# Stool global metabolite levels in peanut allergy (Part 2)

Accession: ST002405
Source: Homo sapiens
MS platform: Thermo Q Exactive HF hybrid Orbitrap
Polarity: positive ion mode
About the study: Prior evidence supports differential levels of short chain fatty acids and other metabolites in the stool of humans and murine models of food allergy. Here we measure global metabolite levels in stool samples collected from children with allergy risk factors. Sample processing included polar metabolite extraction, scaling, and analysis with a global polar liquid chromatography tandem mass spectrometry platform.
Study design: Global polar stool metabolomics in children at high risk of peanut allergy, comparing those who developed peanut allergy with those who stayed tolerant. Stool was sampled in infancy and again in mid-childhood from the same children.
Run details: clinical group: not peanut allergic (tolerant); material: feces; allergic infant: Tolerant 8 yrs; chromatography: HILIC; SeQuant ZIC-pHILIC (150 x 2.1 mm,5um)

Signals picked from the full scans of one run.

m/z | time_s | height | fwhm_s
180.0448 | 1113 | 5.4e5 | 76
146.9808 | 1113 | 2.5e5 | 79
168.9464 | 1113 | 2.3e5 | 68
236.1839 | 1114 | 5.6e5 | 88
360.1777 | 1114 | 2.5e5 | 22
203.9561 | 1114 | 1.7e5 | 34
202.9220 | 1118 | 3.5e5 | 48
200.0896 | 1118 | 1.8e5 | 19
292.1489 | 1119 | 2.0e5 | 54
96.9579 | 1119 | 1.4e5 | 64
106.0868 | 1126 | 5.1e5 | 24
169.0973 | 1126 | 3.9e5 | 19
200.0899 | 1126 | 1.3e5 | 10
76.0764 | 1127 | 1.6e5 | 28
202.9220 | 1132 | 2.3e5 | 8
112.0874 | 1133 | 7.9e5 | 32
162.1128 | 1133 | 3.1e5 | 31
390.1852 | 1133 | 2.4e5 | 19
292.1511 | 1133 | 2.1e5 | 60
234.0764 | 1138 | 2.1e5 | 44
188.1760 | 1138 | 2.0e5 | 11
147.0803 | 1140 | 1.7e5 | 17
147.1442 | 1145 | 3.7e5 | 10
147.1449 | 1146 | 5.6e5 | 6
213.0981 | 1146 | 3.1e5 | 19
147.1769 | 1148 | 1.4e5 | 20
182.0238 | 1148 | 1.3e5 | 18
358.1991 | 1150 | 6.2e5 | 38
195.1607 | 1150 | 1.6e5 | 25
214.0903 | 1150 | 1.4e5 | 29
192.6160 | 1150 | 1.4e5 | 29
171.1244 | 1151 | 1.8e5 | 17
359.1620 | 1151 | 1.5e5 | 35
149.1171 | 1152 | 7.7e5 | 24
358.2014 | 1152 | 5.6e5 | 38
337.1834 | 1152 | 1.6e5 | 27
147.5379 | 1152 | 1.3e5 | 30
294.2228 | 1152 | 1.3e5 | 20
192.1061 | 1154 | 1.6e5 | 20
149.5973 | 1154 | 1.5e5 | 24
150.0584 | 1154 | 1.3e5 | 80
147.0818 | 1155 | 6.3e5 | 6
315.2014 | 1155 | 2.4e5 | 25
499.2510 | 1155 | 1.4e5 | 12
146.9809 | 1155 | 1.4e5 | 9
294.2202 | 1155 | 1.4e5 | 18
147.1313 | 1155 | 1.4e5 | 23
195.1608 | 1157 | 1.7e5 | 6
359.1654 | 1157 | 1.6e5 | 35
214.0911 | 1158 | 1.7e5 | 39
267.1114 | 1158 | 1.6e5 | 30
226.0853 | 1158 | 1.4e5 | 28
337.1801 | 1160 | 1.7e5 | 28
146.6898 | 1160 | 1.6e5 | 10
130.0594 | 1160 | 1.6e5 | 15
239.1510 | 1160 | 1.3e5 | 34
315.1987 | 1161 | 3.4e5 | 23
349.1618 | 1161 | 2.2e5 | 29
147.1778 | 1161 | 1.4e5 | 11
267.1137 | 1161 | 1.4e5 | 25
147.1342 | 1161 | 1.3e5 | 18
188.1760 | 1162 | 2.8e5 | 25
130.1138 | 1162 | 1.5e5 | 11
147.0488 | 1162 | 1.4e5 | 13
147.1450 | 1163 | 8.5e5 | 6
204.1346 | 1163 | 7.1e5 | 12
255.0982 | 1163 | 4.3e5 | 30
213.0987 | 1163 | 2.9e5 | 45
349.1586 | 1163 | 2.8e5 | 26
226.0871 | 1163 | 1.6e5 | 33
255.0965 | 1164 | 4.1e5 | 33
136.0971 | 1166 | 5.3e5 | 29
174.1240 | 1166 | 2.5e5 | 18
195.1608 | 1166 | 1.8e5 | 15
128.1074 | 1166 | 1.7e5 | 9
132.1134 | 1167 | 7.7e5 | 26
147.1441 | 1167 | 3.3e5 | 4
115.0870 | 1167 | 1.6e5 | 28
147.0817 | 1169 | 4.3e5 | 9
123.0557 | 1169 | 2.3e5 | 34
146.9809 | 1169 | 1.7e5 | 6
309.1579 | 1170 | 2.1e5 | 19
170.1291 | 1171 | 1.5e5 | 53
191.0770 | 1175 | 8.1e5 | 47
152.1282 | 1175 | 4.0e5 | 20
188.1760 | 1175 | 3.6e5 | 21
204.1348 | 1175 | 3.2e5 | 11
234.0772 | 1176 | 2.6e5 | 22
213.0988 | 1176 | 1.8e5 | 25
195.1609 | 1177 | 1.9e5 | 32
234.0777 | 1181 | 2.3e5 | 21
204.1347 | 1186 | 1.3e5 | 10
133.0975 | 1193 | 4.9e5 | 36
111.0922 | 1193 | 2.0e5 | 36
116.0711 | 1194 | 3.1e5 | 208
100.0763 | 1195 | 4.3e5 | 216
112.0875 | 1195 | 1.9e5 | 69
90.0556 | 1204 | 4.4e5 | 419
309.6598 | 1204 | 1.5e5 | 38
213.0987 | 1204 | 1.4e5 | 33
114.0849 | 1210 | 1.3e5 | 33
176.1394 | 1215 | 7.3e5 | 28
309.6570 | 1216 | 2.1e5 | 58
96.9579 | 1216 | 1.6e5 | 38
176.1164 | 1219 | 2.8e5 | 28
130.0867 | 1219 | 1.7e5 | 58
184.1244 | 1225 | 3.9e5 | 24
169.0974 | 1225 | 3.7e5 | 29
203.9560 | 1225 | 1.5e5 | 19
240.1452 | 1234 | 4.1e5 | 29
169.0975 | 1234 | 3.5e5 | 10
203.9560 | 1234 | 1.6e5 | 19
101.1160 | 1234 | 1.4e5 | 55
213.0987 | 1236 | 1.3e5 | 33
130.0979 | 1239 | 1.4e5 | 33
169.0975 | 1249 | 3.8e5 | 162
213.0989 | 1253 | 1.6e5 | 44
189.1349 | 1257 | 4.1e5 | 21
203.9561 | 1279 | 2.0e5 | 43
74.0608 | 1280 | 1.7e5 | 268
206.6192 | 1287 | 1.9e5 | 29
130.0868 | 1287 | 1.4e5 | 117
105.0740 | 1293 | 2.7e5 | 26
136.9503 | 1303 | 1.5e5 | 89
162.9294 | 1304 | 3.6e5 | 295
234.0778 | 1304 | 1.6e5 | 23
104.0712 | 1305 | 5.4e5 | 415
133.0976 | 1305 | 1.8e5 | 83
146.9807 | 1310 | 3.3e5 | 399
213.0988 | 1313 | 1.6e5 | 56
133.0976 | 1327 | 1.3e5 | 5
144.9824 | 1329 | 8.8e5 | 488
136.9502 | 1330 | 1.3e5 | 5
234.0776 | 1344 | 2.1e5 | 75
136.9502 | 1350 | 1.7e5 | 34
234.0779 | 1367 | 2.2e5 | 14
157.0976 | 1369 | 3.0e5 | 48
141.1026 | 1373 | 1.7e5 | 48
195.1608 | 1389 | 8.3e5 | 97
234.0775 | 1389 | 1.8e5 | 37
137.9841 | 1396 | 8.7e5 | 457
202.9219 | 1397 | 7.0e5 | 323
203.9560 | 1397 | 2.7e5 | 227
108.0813 | 1397 | 1.5e5 | 36
118.0979 | 1407 | 2.2e5 | 30
74.0608 | 1407 | 1.7e5 | 96
157.1703 | 1437 | 2.9e5 | 116
177.1027 | 1437 | 2.3e5 | 80
160.0761 | 1437 | 1.9e5 | 65
234.0776 | 1437 | 1.9e5 | 27
74.0608 | 1449 | 1.6e5 | 144
181.1087 | 1451 | 4.3e5 | 39
180.0447 | 1453 | 7.0e5 | 374
213.0987 | 1473 | 1.9e5 | 177
143.0400 | 1485 | 1.5e5 | 114
234.9185 | 1531 | 1.3e5 | 26
234.9184 | 1547 | 1.7e5 | 17
152.1284 | 1548 | 3.3e5 | 136
74.0608 | 1566 | 1.4e5 | 49
213.0985 | 1573 | 1.3e5 | 22
81.0535 | 1581 | 1.9e5 | 212
163.0616 | 1582 | 8.7e5 | 52
106.9720 | 1582 | 6.9e5 | 27
234.9182 | 1582 | 3.4e5 | 31
96.9579 | 1582 | 2.7e5 | 410
105.0428 | 1584 | 3.7e5 | 31
234.0776 | 1596 | 4.1e5 | 97
116.0823 | 1598 | 2.9e5 | 33
74.0608 | 1607 | 1.4e5 | 36
143.0400 | 1614 | 1.4e5 | 110
203.9560 | 1619 | 1.6e5 | 59
103.1235 | 1627 | 1.4e5 | 45
143.0399 | 1630 | 1.9e5 | 30
116.0711 | 1630 | 1.4e5 | 98
202.9218 | 1631 | 5.7e5 | 36
119.0400 | 1634 | 1.8e5 | 48
86.9093 | 1642 | 6.3e5 | 27
184.9203 | 1642 | 1.9e5 | 9
213.0987 | 1642 | 1.8e5 | 69
122.9459 | 1655 | 1.8e5 | 18
94.9133 | 1662 | 1.6e5 | 7
194.8772 | 1664 | 5.1e5 | 35
94.9466 | 1664 | 1.6e5 | 7
238.8752 | 1665 | 3.6e5 | 13
180.8716 | 1665 | 2.7e5 | 19
438.7894 | 1665 | 2.5e5 | 10
538.7423 | 1666 | 1.5e5 | 18
298.8120 | 1666 | 1.4e5 | 25
234.8406 | 1668 | 1.7e5 | 19
322.8564 | 1668 | 1.3e5 | 29
216.8681 | 1669 | 5.8e5 | 27
238.8759 | 1669 | 4.9e5 | 19
260.8565 | 1669 | 1.4e5 | 26
376.7867 | 1670 | 3.9e5 | 17
438.7865 | 1670 | 3.3e5 | 19
314.7862 | 1670 | 3.1e5 | 18
188.1760 | 1670 | 1.8e5 | 10
81.9885 | 1670 | 1.6e5 | 24
298.8145 | 1670 | 1.6e5 | 24
234.8390 | 1670 | 1.6e5 | 21
